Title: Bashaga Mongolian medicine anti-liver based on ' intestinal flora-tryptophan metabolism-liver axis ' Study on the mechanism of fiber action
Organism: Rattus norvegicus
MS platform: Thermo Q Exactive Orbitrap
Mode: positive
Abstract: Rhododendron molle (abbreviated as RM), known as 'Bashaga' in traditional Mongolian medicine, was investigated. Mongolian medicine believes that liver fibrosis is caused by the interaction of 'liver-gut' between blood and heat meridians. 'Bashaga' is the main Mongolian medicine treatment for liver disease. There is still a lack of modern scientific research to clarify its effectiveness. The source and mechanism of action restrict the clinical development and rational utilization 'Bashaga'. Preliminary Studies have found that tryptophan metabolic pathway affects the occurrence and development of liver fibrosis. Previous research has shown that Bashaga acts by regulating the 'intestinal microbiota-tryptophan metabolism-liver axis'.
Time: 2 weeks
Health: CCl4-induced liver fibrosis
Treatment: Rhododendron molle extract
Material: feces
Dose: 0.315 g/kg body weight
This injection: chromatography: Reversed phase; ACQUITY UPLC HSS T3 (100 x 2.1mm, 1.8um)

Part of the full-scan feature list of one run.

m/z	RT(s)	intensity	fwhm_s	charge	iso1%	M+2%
327.1592	240	1.2e6	17	-	-	-
403.3531	240	1.1e6	15	-	-	-
887.4425	240	1.0e6	6	-	-	-
567.1861	240	1.0e6	15	-	-	-
661.2723	240	1.0e6	9	-	-	-
207.0652	240	9.8e5	38	-	-	-
326.1960	240	5.4e5	38	-	-	-
195.0654	240	5.3e5	30	-	-	-
607.1785	240	4.8e5	13	-	-	-
263.1280	240	4.1e5	21	-	-	-
379.2117	240	3.2e5	11	-	-	-
290.2689	242	2.6e6	6	-	-	-
635.3073	242	2.5e6	13	1	43	-
399.1415	242	2.3e6	9	-	-	-
602.2229	242	1.7e6	11	1	35	-
432.2414	242	1.7e6	15	-	-	-
279.1227	242	1.1e6	9	-	-	-
657.2890	242	8.5e5	9	-	-	-
411.2357	242	8.0e5	28	-	-	-
239.1278	242	7.0e5	9	-	-	-
131.0493	242	6.5e5	13	-	-	-
232.2271	242	6.3e5	9	-	-	-
585.1972	242	6.2e5	13	-	-	-
439.2843	242	5.3e5	30	-	-	-
221.1173	242	5.3e5	30	-	-	-
477.3206	242	5.2e5	43	-	-	-
629.2228	242	5.1e5	13	-	-	-
321.1692	242	4.6e5	28	-	-	-
427.2051	242	4.4e5	15	-	-	-
391.2097	242	4.4e5	60	-	-	-
203.1067	242	4.3e5	26	-	-	-
458.3339	242	3.8e5	11	-	-	-
275.1641	242	3.7e5	36	-	-	-
361.1284	242	3.6e5	19	-	-	-
183.0653	242	3.4e5	9	-	-	-
335.2216	244	1.4e6	36	-	-	-
414.3067	244	1.2e6	17	-	-	-
262.2377	244	8.7e5	9	-	-	-
339.2529	244	6.9e5	47	-	-	-
267.1953	244	5.6e5	24	-	-	-
323.2580	244	4.9e5	32	-	-	-
309.1696	244	3.7e5	19	-	-	-
305.2473	244	3.6e5	53	-	-	-
337.2005	244	2.5e5	32	-	-	-
211.0965	246	2.7e6	19	1	13	-
459.1625	246	2.2e6	9	-	-	-
477.4051	246	1.5e6	9	-	-	-
442.2097	246	1.4e6	19	2	62	-
146.0601	246	1.1e6	9	-	-	-
405.1905	246	1.0e6	13	-	-	-
637.2750	246	1.0e6	9	-	-	-
130.0653	246	1.0e6	9	-	-	-
351.2319	246	7.0e5	19	-	-	-
253.1949	246	5.8e5	19	-	-	-
585.2327	246	5.4e5	13	-	-	-
271.2056	246	5.2e5	47	-	-	-
409.3098	246	4.8e5	45	-	-	-
419.2420	246	4.5e5	73	-	-	-
357.2425	246	4.4e5	26	-	-	-
491.2991	246	3.2e5	9	-	-	-
261.1850	246	3.0e5	21	-	-	-
429.2998	248	2.3e6	30	1	27	-
387.2528	248	2.1e6	58	1	26	-
501.3215	248	1.6e6	11	-	-	-
609.3274	248	1.4e6	9	1	44	-
365.2323	248	1.4e6	13	-	-	-
221.1536	248	1.3e6	41	-	-	-
369.2423	248	1.1e6	58	1	29	-
139.1118	248	1.1e6	9	-	-	-
447.3105	248	1.1e6	43	1	41	-
359.2581	248	9.5e5	17	-	-	-
419.2909	248	8.2e5	21	-	-	-
423.2888	248	6.6e5	19	-	-	-
315.1225	248	5.3e5	49	-	-	-
303.1954	248	4.1e5	47	-	-	-
393.1905	248	3.5e5	15	-	-	-
549.3760	248	3.0e5	76	-	-	-
269.1899	248	2.6e5	41	-	-	-
331.2266	250	1.6e6	11	-	-	-
609.2306	250	1.5e6	11	-	-	-
333.2422	250	1.3e6	11	-	-	-
371.1488	250	1.2e6	11	-	-	-
459.3103	250	1.2e6	34	-	-	-
235.0962	250	1.2e6	11	-	-	-
349.2008	250	1.1e6	34	-	-	-
441.3000	250	1.0e6	75	-	-	-
209.0809	250	1.0e6	34	-	-	-
427.2841	250	1.0e6	64	-	-	-
612.4367	250	9.9e5	6	-	-	-
279.1590	250	9.6e5	59	-	-	-
239.1642	250	8.8e5	19	-	-	-
407.1701	250	8.0e5	11	-	-	-
375.1803	250	7.2e5	21	-	-	-
190.0500	250	7.1e5	11	-	-	-
443.2791	250	6.6e5	41	-	-	-
257.1745	250	6.4e5	11	-	-	-
331.1903	250	6.1e5	36	-	-	-
449.3263	250	5.7e5	47	-	-	-
315.2320	250	5.2e5	41	-	-	-
315.1955	250	4.9e5	47	-	-	-
